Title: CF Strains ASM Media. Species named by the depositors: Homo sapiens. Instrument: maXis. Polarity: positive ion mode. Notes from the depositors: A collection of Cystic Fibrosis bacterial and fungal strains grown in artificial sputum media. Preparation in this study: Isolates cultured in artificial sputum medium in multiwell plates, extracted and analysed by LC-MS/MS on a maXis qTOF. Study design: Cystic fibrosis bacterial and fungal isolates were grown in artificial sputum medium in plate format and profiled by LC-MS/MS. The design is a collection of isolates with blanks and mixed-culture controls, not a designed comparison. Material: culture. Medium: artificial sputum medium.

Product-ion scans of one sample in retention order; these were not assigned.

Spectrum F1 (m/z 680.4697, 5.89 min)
peak	m/z	RelativeIntensity
1	243.129	299
2	272.953	227
3	301.092	265
4	409.167	232
5	414.969	256
6	437.190	246
7	453.178	241
8	460.874	236
9	462.886	251
10	576.079	246
11	589.081	285
12	606.754	227
13	677.453	251
14	680.462	999

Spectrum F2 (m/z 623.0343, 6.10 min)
peak	m/z	RelativeIntensity
1	173.989	304
2	221.111	281
3	245.944	304
4	269.943	304
5	330.129	285
6	393.972	359
7	395.957	355
8	413.971	479
9	437.191	700
10	437.256	327
11	475.995	295
12	477.996	410
13	508.006	308
14	540.004	999

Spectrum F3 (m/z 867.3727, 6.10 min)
peak	m/z	RelativeIntensity
1	130.096	45
2	147.000	45
3	178.199	42
4	302.279	41
5	339.144	50
6	354.038	43
7	422.162	44
8	434.989	52
9	437.194	157
10	453.168	999
11	454.169	391
12	454.273	42
13	455.167	78
14	556.842	44

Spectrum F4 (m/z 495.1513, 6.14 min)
peak	m/z	RelativeIntensity
1	123.081	85
2	158.105	118
3	258.234	92
4	260.959	90
5	270.283	110
6	279.169	100
7	307.120	90
8	352.126	85
9	420.160	92
10	437.196	999
11	437.247	123
12	437.276	93
13	438.198	262
14	438.246	85

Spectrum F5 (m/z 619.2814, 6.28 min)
peak	m/z	RelativeIntensity
1	125.993	432
2	144.000	425
3	185.948	455
4	199.156	515
5	274.924	440
6	337.275	731
7	361.271	790
8	413.978	485
9	455.993	879
10	457.985	462
11	477.994	999
12	540.007	984
13	558.000	597
14	619.282	507

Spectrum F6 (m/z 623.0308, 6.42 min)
peak	m/z	RelativeIntensity
1	80.947	341
2	146.981	361
3	287.952	336
4	291.938	306
5	331.963	311
6	353.265	336
7	363.291	999
8	364.298	326
9	434.236	321
10	477.981	421
11	540.002	828
12	558.018	392
13	620.368	396
14	623.033	999

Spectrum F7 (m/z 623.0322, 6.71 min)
peak	m/z	RelativeIntensity
1	103.010	295
2	125.996	300
3	290.964	310
4	357.165	360
5	365.308	664
6	393.971	474
7	413.974	399
8	476.069	295
9	477.990	784
10	479.254	300
11	540.005	834
12	541.013	409
13	558.015	315
14	623.029	999

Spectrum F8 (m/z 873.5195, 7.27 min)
peak	m/z	RelativeIntensity
1	173.014	159
2	221.079	109
3	242.289	138
4	265.257	140
5	297.001	122
6	299.256	109
7	339.291	999
8	340.294	400
9	361.858	148
10	419.250	206
11	434.227	113
12	529.214	115
13	689.643	181
14	781.549	111

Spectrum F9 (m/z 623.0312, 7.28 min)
peak	m/z	RelativeIntensity
1	229.986	268
2	251.059	263
3	269.930	308
4	291.152	276
5	325.157	272
6	333.953	268
7	351.817	294
8	351.959	406
9	441.248	290
10	475.987	437
11	540.006	807
12	558.026	455
13	559.045	281
14	623.031	999

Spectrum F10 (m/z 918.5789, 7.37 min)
peak	m/z	RelativeIntensity
1	259.715	122
2	341.307	452
3	421.343	125
4	462.253	138
5	464.311	351
6	481.239	180
7	482.246	229
8	482.322	999
9	483.321	247
10	484.332	216
11	773.623	142
12	802.596	151
13	870.482	142
14	914.669	149

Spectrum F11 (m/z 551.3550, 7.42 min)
peak	m/z	RelativeIntensity
1	97.031	148
2	104.102	128
3	155.009	117
4	180.073	130
5	184.076	999
6	203.182	123
7	242.289	128
8	289.215	117
9	366.162	108
10	380.329	119
11	462.253	121
12	512.326	123
13	549.372	121
14	551.354	357

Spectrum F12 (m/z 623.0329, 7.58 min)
peak	m/z	RelativeIntensity
1	184.131	282
2	242.221	286
3	289.956	303
4	393.980	384
5	399.132	265
6	439.422	269
7	475.993	341
8	477.992	662
9	496.000	256
10	540.007	999
11	558.019	277
12	611.690	307
13	620.439	329
14	623.027	952

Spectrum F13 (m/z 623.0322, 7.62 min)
peak	m/z	RelativeIntensity
1	135.118	225
2	231.009	209
3	264.274	215
4	289.945	212
5	455.983	219
6	475.990	306
7	477.990	370
8	540.012	383
9	581.200	205
10	619.947	249
11	620.419	222
12	621.185	209
13	621.448	296
14	623.031	999

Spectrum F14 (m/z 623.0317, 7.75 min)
peak	m/z	RelativeIntensity
1	140.080	279
2	170.967	275
3	207.020	244
4	243.179	279
5	393.976	292
6	413.978	471
7	455.995	593
8	476.018	240
9	476.178	249
10	540.007	999
11	541.016	318
12	558.014	323
13	619.434	506
14	623.032	694

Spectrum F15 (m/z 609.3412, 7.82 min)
peak	m/z	RelativeIntensity
1	52.029	107
2	139.075	82
3	159.082	107
4	164.926	108
5	177.129	82
6	282.283	98
7	294.250	103
8	304.159	133
9	337.204	100
10	383.149	93
11	424.315	100
12	542.504	88
13	590.458	88
14	609.341	999

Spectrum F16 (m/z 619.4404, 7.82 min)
peak	m/z	RelativeIntensity
1	174.000	203
2	261.120	165
3	291.132	167
4	328.144	151
5	331.939	192
6	388.878	175
7	415.975	208
8	461.391	184
9	477.991	259
10	540.008	516
11	540.140	165
12	557.364	157
13	601.434	159
14	619.440	999

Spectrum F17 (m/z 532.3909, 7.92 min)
peak	m/z	RelativeIntensity
1	44.992	340
2	109.104	283
3	125.003	206
4	129.103	288
5	159.082	299
6	189.109	263
7	202.104	345
8	248.148	227
9	299.679	314
10	314.349	222
11	361.797	211
12	420.303	247
13	521.519	242
14	532.390	999

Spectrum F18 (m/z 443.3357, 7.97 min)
peak	m/z	RelativeIntensity
1	121.111	94
2	171.073	89
3	195.056	67
4	202.107	86
5	229.104	67
6	259.020	63
7	261.133	68
8	307.113	69
9	323.264	79
10	325.222	63
11	342.324	62
12	385.241	59
13	440.926	67
14	443.334	999

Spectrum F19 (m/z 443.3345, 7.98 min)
peak	m/z	RelativeIntensity
1	86.102	73
2	112.991	62
3	145.057	78
4	169.139	56
5	189.035	66
6	199.032	58
7	261.135	97
8	284.113	64
9	286.288	67
10	336.186	69
11	342.307	111
12	353.176	53
13	425.320	52
14	443.336	999

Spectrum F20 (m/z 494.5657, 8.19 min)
peak	m/z	RelativeIntensity
1	80.952	104
2	140.956	109
3	144.141	104
4	148.089	119
5	220.131	96
6	227.149	101
7	243.290	123
8	252.052	109
9	253.057	99
10	307.115	133
11	311.251	106
12	364.173	184
13	441.223	96
14	494.564	999

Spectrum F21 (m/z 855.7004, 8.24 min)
peak	m/z	RelativeIntensity
1	184.074	999
2	186.077	215
3	204.084	130
4	284.029	147
5	286.991	124
6	299.260	230
7	378.350	113
8	499.276	132
9	540.343	115
10	628.824	113
11	776.678	113
12	795.604	163
13	797.647	126
14	851.696	124

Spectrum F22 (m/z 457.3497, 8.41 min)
peak	m/z	RelativeIntensity
1	98.989	92
2	106.073	107
3	115.052	97
4	119.091	118
5	171.016	94
6	188.066	91
7	210.091	118
8	228.145	89
9	296.337	87
10	378.315	105
11	382.351	112
12	409.355	95
13	439.331	89
14	457.349	999

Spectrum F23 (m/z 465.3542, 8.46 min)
peak	m/z	RelativeIntensity
1	81.074	206
2	95.086	176
3	102.096	206
4	109.081	191
5	112.053	154
6	184.072	227
7	214.246	164
8	311.293	551
9	312.296	294
10	328.327	157
11	355.263	166
12	368.349	602
13	463.374	157
14	465.356	999

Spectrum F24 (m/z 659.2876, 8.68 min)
peak	m/z	RelativeIntensity
1	105.074	66
2	123.138	78
3	184.069	72
4	184.895	75
5	213.107	70
6	308.309	77
7	338.026	64
8	394.093	64
9	439.213	66
10	526.189	82
11	583.312	61
12	626.832	78
13	639.295	116
14	659.289	999

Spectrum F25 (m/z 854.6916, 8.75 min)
peak	m/z	RelativeIntensity
1	54.899	91
2	98.061	117
3	184.074	999
4	185.075	180
5	205.090	108
6	300.259	105
7	439.212	101
8	639.475	100
9	725.540	119
10	795.599	126
11	850.685	103
12	851.527	112
13	851.683	100
14	854.697	233

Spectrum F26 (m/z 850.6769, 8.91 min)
peak	m/z	RelativeIntensity
1	86.098	130
2	86.111	115
3	88.061	120
4	164.011	124
5	168.063	136
6	184.073	999
7	299.256	486
8	657.441	120
9	663.609	154
10	670.614	197
11	794.626	227
12	795.601	158
13	807.992	118
14	850.674	142

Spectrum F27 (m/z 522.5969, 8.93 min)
peak	m/z	RelativeIntensity
1	119.087	78
2	242.305	105
3	243.132	75
4	270.317	114
5	271.864	75
6	277.279	75
7	285.293	107
8	337.145	79
9	352.216	75
10	383.362	79
11	480.769	88
12	520.260	103
13	520.311	81
14	522.595	999

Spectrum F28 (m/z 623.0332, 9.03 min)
peak	m/z	RelativeIntensity
1	149.962	321
2	169.043	265
3	204.982	256
4	211.815	256
5	226.976	317
6	293.163	252
7	321.180	287
8	340.353	256
9	353.949	291
10	393.971	582
11	539.308	274
12	540.008	999
13	550.239	269
14	623.026	656

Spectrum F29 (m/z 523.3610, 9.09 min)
peak	m/z	RelativeIntensity
1	109.103	278
2	136.060	239
3	137.138	239
4	166.171	247
5	209.075	212
6	211.096	642
7	242.278	255
8	286.305	235
9	313.269	435
10	381.042	223
11	467.297	227
12	481.236	215
13	520.571	223
14	523.359	999

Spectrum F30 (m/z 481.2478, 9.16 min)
peak	m/z	RelativeIntensity
1	85.102	145
2	112.088	174
3	179.013	120
4	212.237	120
5	213.127	245
6	275.082	245
7	284.327	136
8	366.976	145
9	406.360	136
10	426.197	122
11	464.516	170
12	465.300	143
13	478.301	154
14	481.247	999

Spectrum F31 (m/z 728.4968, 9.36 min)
peak	m/z	RelativeIntensity
1	108.086	126
2	117.095	155
3	157.127	120
4	182.981	133
5	184.075	999
6	233.179	120
7	254.139	111
8	273.189	118
9	313.211	120
10	474.301	116
11	587.537	133
12	589.517	242
13	685.430	217
14	725.500	130

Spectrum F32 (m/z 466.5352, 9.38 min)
peak	m/z	RelativeIntensity
1	85.102	62
2	95.036	55
3	133.107	58
4	152.115	48
5	184.075	59
6	198.189	55
7	200.145	55
8	214.249	49
9	241.177	49
10	250.121	66
11	264.265	61
12	269.229	78
13	293.126	59
14	466.535	999

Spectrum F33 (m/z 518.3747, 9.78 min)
peak	m/z	RelativeIntensity
1	229.092	85
2	249.064	98
3	305.131	272
4	306.140	230
5	337.729	84
6	361.193	999
7	362.200	125
8	362.231	126
9	377.303	90
10	417.259	337
11	418.255	134
12	419.263	88
13	473.315	112
14	515.361	181

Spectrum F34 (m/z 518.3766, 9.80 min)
peak	m/z	RelativeIntensity
1	123.120	236
2	249.088	236
3	270.304	330
4	293.204	244
5	305.129	570
6	361.191	999
7	363.207	326
8	417.250	637
9	418.256	464
10	450.301	252
11	473.323	248
12	474.310	244
13	515.355	370
14	516.357	728

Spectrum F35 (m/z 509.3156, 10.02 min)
peak	m/z	RelativeIntensity
1	89.062	117
2	105.072	76
3	123.120	104
4	171.019	76
5	254.288	86
6	255.287	78
7	258.285	86
8	282.286	79
9	283.788	81
10	398.834	86
11	457.122	94
12	461.441	82
13	506.574	81
14	509.314	999

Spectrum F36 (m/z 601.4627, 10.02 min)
peak	m/z	RelativeIntensity
1	106.064	115
2	112.086	115
3	124.117	152
4	133.104	124
5	151.095	132
6	173.128	107
7	177.127	179
8	190.160	130
9	264.122	126
10	375.207	155
11	431.287	126
12	498.988	105
13	536.454	115
14	601.463	999

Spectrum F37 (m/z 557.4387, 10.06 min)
peak	m/z	RelativeIntensity
1	87.047	112
2	139.075	89
3	202.854	137
4	218.163	124
5	231.079	131
6	265.106	135
7	265.277	312
8	294.158	95
9	311.343	122
10	398.307	122
11	500.112	122
12	554.889	93
13	555.376	169
14	557.438	999

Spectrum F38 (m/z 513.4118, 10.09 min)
peak	m/z	RelativeIntensity
1	128.109	111
2	195.012	80
3	256.262	90
4	286.305	83
5	343.243	82
6	345.981	79
7	381.334	101
8	443.264	99
9	465.529	80
10	492.540	115
11	498.474	85
12	511.405	124
13	511.573	149
14	513.412	999

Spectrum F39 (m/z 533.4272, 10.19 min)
peak	m/z	RelativeIntensity
1	191.071	455
2	195.098	462
3	264.264	455
4	282.279	639
5	299.305	489
6	318.789	679
7	362.202	496
8	363.785	605
9	413.306	523
10	418.241	598
11	474.312	707
12	491.393	958
13	531.384	469
14	533.426	999

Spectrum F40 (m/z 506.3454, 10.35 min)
peak	m/z	RelativeIntensity
1	123.079	479
2	211.112	430
3	242.293	402
4	256.265	500
5	337.238	999
6	338.242	541
7	375.202	423
8	399.248	416
9	437.203	416
10	459.342	846
11	460.326	437
12	503.283	506
13	504.301	430
14	504.380	513

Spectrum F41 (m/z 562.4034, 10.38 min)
peak	m/z	RelativeIntensity
1	281.294	159
2	282.280	927
3	283.283	113
4	299.306	233
5	309.327	235
6	310.311	999
7	311.313	162
8	312.322	78
9	327.338	157
10	363.175	106
11	425.399	54
12	475.300	53
13	559.381	92
14	560.513	110

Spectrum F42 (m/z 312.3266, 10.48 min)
peak	m/z	RelativeIntensity
1	96.081	79
2	98.097	95
3	116.116	83
4	124.084	139
5	140.146	116
6	161.129	97
7	194.191	132
8	202.095	125
9	213.113	86
10	241.115	123
11	263.086	76
12	294.317	67
13	310.305	99
14	312.329	999

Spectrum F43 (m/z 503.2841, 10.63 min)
peak	m/z	RelativeIntensity
1	117.964	137
2	209.164	129
3	241.100	151
4	260.196	134
5	264.229	134
6	268.300	141
7	279.096	127
8	283.162	132
9	399.230	185
10	457.280	508
11	457.368	156
12	457.993	134
13	500.519	276
14	503.283	999

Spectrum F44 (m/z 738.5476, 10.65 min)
peak	m/z	RelativeIntensity
1	107.088	39
2	117.095	62
3	135.116	36
4	137.136	41
5	235.170	42
6	295.192	39
7	401.455	44
8	569.298	42
9	590.553	37
10	599.501	81
11	619.524	37
12	735.448	83
13	736.441	69
14	738.548	999

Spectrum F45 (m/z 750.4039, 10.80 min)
peak	m/z	RelativeIntensity
1	157.157	154
2	184.075	238
3	184.110	146
4	293.933	126
5	433.664	118
6	570.520	148
7	619.514	204
8	622.286	133
9	657.588	126
10	690.622	133
11	709.381	999
12	710.386	412
13	711.386	622
14	748.495	131

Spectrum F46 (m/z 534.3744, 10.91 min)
peak	m/z	RelativeIntensity
1	86.100	95
2	95.082	108
3	152.151	91
4	169.789	96
5	281.294	139
6	282.280	999
7	284.289	147
8	299.306	283
9	342.168	93
10	389.305	101
11	391.729	93
12	488.381	108
13	531.521	101
14	534.373	111

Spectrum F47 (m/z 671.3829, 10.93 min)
peak	m/z	RelativeIntensity
1	119.082	110
2	144.101	108
3	203.131	120
4	221.135	126
5	264.274	128
6	266.259	104
7	283.261	203
8	320.226	110
9	331.243	122
10	561.280	151
11	646.426	114
12	655.123	116
13	669.498	116
14	671.384	999

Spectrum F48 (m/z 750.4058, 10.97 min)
peak	m/z	RelativeIntensity
1	124.997	40
2	167.106	36
3	184.077	66
4	229.144	39
5	236.132	36
6	461.212	43
7	620.530	68
8	650.138	38
9	709.380	999
10	710.382	450
11	711.385	323
12	712.383	200
13	713.371	68
14	747.488	58

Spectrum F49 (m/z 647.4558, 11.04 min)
peak	m/z	RelativeIntensity
1	91.059	113
2	123.043	113
3	151.094	113
4	216.138	124
5	264.268	410
6	264.309	120
7	265.273	159
8	283.268	111
9	347.181	220
10	441.290	282
11	442.293	157
12	591.394	144
13	592.405	196
14	647.454	999

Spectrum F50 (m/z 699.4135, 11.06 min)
peak	m/z	RelativeIntensity
1	104.112	116
2	137.010	124
3	184.074	665
4	219.032	114
5	267.275	133
6	385.006	114
7	477.441	120
8	520.521	116
9	615.565	122
10	616.557	116
11	631.481	144
12	632.474	116
13	696.574	124
14	699.411	999

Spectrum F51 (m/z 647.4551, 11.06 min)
peak	m/z	RelativeIntensity
1	189.167	263
2	203.134	144
3	230.149	135
4	264.268	385
5	291.110	157
6	347.175	192
7	405.704	133
8	411.276	175
9	441.293	239
10	460.242	161
11	588.535	186
12	610.594	153
13	645.466	135
14	647.450	999

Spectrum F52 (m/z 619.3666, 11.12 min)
peak	m/z	RelativeIntensity
1	137.098	121
2	257.263	113
3	264.266	111
4	282.285	183
5	339.345	128
6	380.305	138
7	431.394	113
8	478.983	115
9	529.487	117
10	539.999	119
11	559.514	115
12	616.587	132
13	617.598	113
14	619.366	999

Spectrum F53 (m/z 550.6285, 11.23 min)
peak	m/z	RelativeIntensity
1	215.067	149
2	241.168	147
3	253.269	143
4	264.270	124
5	321.099	130
6	333.189	130
7	337.167	124
8	414.990	164
9	471.276	138
10	488.524	119
11	530.335	126
12	532.535	145
13	535.555	194
14	550.623	999

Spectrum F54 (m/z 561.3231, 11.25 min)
peak	m/z	RelativeIntensity
1	87.042	93
2	167.924	95
3	180.145	97
4	220.099	165
5	282.278	108
6	299.308	112
7	310.314	197
8	327.335	106
9	385.202	136
10	457.281	106
11	515.325	148
12	559.381	634
13	559.518	999
14	561.325	541

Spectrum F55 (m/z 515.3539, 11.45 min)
peak	m/z	RelativeIntensity
1	133.981	130
2	176.075	173
3	189.847	126
4	195.101	128
5	242.076	116
6	283.266	197
7	284.280	114
8	289.186	118
9	290.816	144
10	307.974	110
11	349.885	114
12	408.801	116
13	470.313	122
14	515.353	999

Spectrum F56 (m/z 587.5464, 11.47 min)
peak	m/z	RelativeIntensity
1	87.042	134
2	137.098	110
3	167.141	125
4	203.068	132
5	255.151	132
6	267.057	114
7	267.155	119
8	294.325	145
9	311.300	112
10	362.304	101
11	419.122	105
12	512.370	116
13	585.482	121
14	587.549	999

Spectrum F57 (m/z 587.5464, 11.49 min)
peak	m/z	RelativeIntensity
1	95.090	140
2	120.970	93
3	183.947	107
4	277.285	105
5	353.960	93
6	373.021	124
7	386.079	128
8	397.188	91
9	447.184	97
10	503.415	91
11	509.346	93
12	565.899	95
13	585.503	101
14	587.552	999

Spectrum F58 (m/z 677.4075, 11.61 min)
peak	m/z	RelativeIntensity
1	146.105	131
2	200.119	129
3	251.125	147
4	310.235	137
5	454.410	163
6	532.534	123
7	564.212	131
8	607.375	142
9	630.100	131
10	633.387	123
11	664.467	121
12	674.739	121
13	675.515	174
14	677.408	999

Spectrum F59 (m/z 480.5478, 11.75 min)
peak	m/z	RelativeIntensity
1	90.980	119
2	132.994	104
3	177.073	145
4	228.235	92
5	228.268	133
6	256.260	86
7	257.305	92
8	258.294	93
9	270.276	99
10	282.306	86
11	286.311	90
12	363.360	97
13	461.279	104
14	480.546	999

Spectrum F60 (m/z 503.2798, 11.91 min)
peak	m/z	RelativeIntensity
1	99.052	152
2	189.048	174
3	250.253	147
4	301.212	147
5	329.158	113
6	437.971	120
7	457.275	299
8	473.149	140
9	500.377	115
10	501.326	159
11	501.358	174
12	501.456	145
13	501.569	130
14	503.279	999

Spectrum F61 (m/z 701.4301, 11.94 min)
peak	m/z	RelativeIntensity
1	117.097	185
2	123.076	140
3	131.039	128
4	184.073	999
5	185.076	133
6	200.130	133
7	228.148	149
8	497.288	167
9	523.436	169
10	525.097	133
11	577.496	135
12	645.371	270
13	646.373	348
14	649.021	133

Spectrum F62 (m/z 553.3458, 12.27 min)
peak	m/z	RelativeIntensity
1	115.075	128
2	152.043	126
3	203.133	142
4	215.006	142
5	215.131	118
6	258.170	146
7	285.290	132
8	299.311	161
9	494.565	340
10	550.624	999
11	550.695	128
12	551.553	132
13	551.622	208
14	553.338	187

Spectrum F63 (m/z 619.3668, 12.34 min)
peak	m/z	RelativeIntensity
1	173.110	121
2	179.923	121
3	183.064	114
4	212.947	130
5	219.183	132
6	317.862	117
7	392.815	119
8	445.786	165
9	540.015	286
10	573.355	207
11	603.649	117
12	616.589	167
13	617.391	123
14	619.362	999

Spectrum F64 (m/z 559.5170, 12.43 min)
peak	m/z	RelativeIntensity
1	96.109	581
2	96.921	350
3	113.069	444
4	127.037	444
5	353.239	512
6	457.279	675
7	466.043	546
8	487.251	401
9	515.327	504
10	534.582	384
11	552.269	538
12	557.364	418
13	557.584	367
14	559.512	999

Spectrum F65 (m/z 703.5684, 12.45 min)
peak	m/z	RelativeIntensity
1	86.095	123
2	104.118	154
3	117.968	119
4	134.982	147
5	177.116	139
6	184.075	999
7	186.081	121
8	219.059	143
9	323.182	128
10	510.564	121
11	577.578	114
12	621.002	114
13	645.371	205
14	701.433	209

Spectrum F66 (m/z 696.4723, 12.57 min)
peak	m/z	RelativeIntensity
1	80.954	135
2	97.113	119
3	115.084	142
4	161.073	119
5	226.867	171
6	256.263	133
7	282.282	130
8	311.311	135
9	339.176	122
10	560.498	695
11	561.504	999
12	562.504	155
13	630.079	126
14	692.376	122

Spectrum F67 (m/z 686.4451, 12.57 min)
peak	m/z	RelativeIntensity
1	87.047	89
2	117.050	97
3	125.080	87
4	176.164	119
5	252.269	102
6	336.352	89
7	407.326	107
8	560.500	999
9	561.509	202
10	561.622	114
11	683.539	124
12	683.939	99
13	684.585	124
14	686.453	127

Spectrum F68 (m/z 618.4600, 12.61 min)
peak	m/z	RelativeIntensity
1	80.950	63
2	329.957	57
3	438.797	67
4	477.976	55
5	543.453	57
6	558.012	68
7	560.502	999
8	561.449	66
9	561.501	107
10	561.573	62
11	568.191	54
12	595.865	63
13	615.586	164
14	616.582	106

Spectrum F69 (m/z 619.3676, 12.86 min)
peak	m/z	RelativeIntensity
1	165.087	131
2	223.230	115
3	337.360	117
4	340.372	99
5	389.250	108
6	430.363	131
7	509.545	117
8	559.008	110
9	560.502	223
10	573.362	177
11	616.580	207
12	616.680	104
13	617.586	200
14	619.365	999

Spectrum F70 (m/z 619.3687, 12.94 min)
peak	m/z	RelativeIntensity
1	191.106	102
2	224.068	136
3	229.203	94
4	264.272	238
5	381.298	121
6	560.507	102
7	561.496	115
8	573.357	280
9	615.574	104
10	616.507	115
11	616.585	149
12	617.576	140
13	617.655	111
14	619.369	999

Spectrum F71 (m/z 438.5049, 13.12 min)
peak	m/z	RelativeIntensity
1	101.072	80
2	214.257	63
3	215.263	70
4	228.906	103
5	233.090	82
6	242.283	63
7	300.968	66
8	356.291	62
9	385.019	92
10	395.279	72
11	415.853	82
12	436.443	78
13	436.501	76
14	438.503	999

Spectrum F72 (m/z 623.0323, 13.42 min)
peak	m/z	RelativeIntensity
1	124.117	222
2	191.181	229
3	229.938	285
4	290.927	282
5	329.957	207
6	352.007	200
7	364.813	197
8	384.273	216
9	455.997	229
10	498.992	197
11	540.002	999
12	541.014	244
13	558.007	529
14	623.034	761
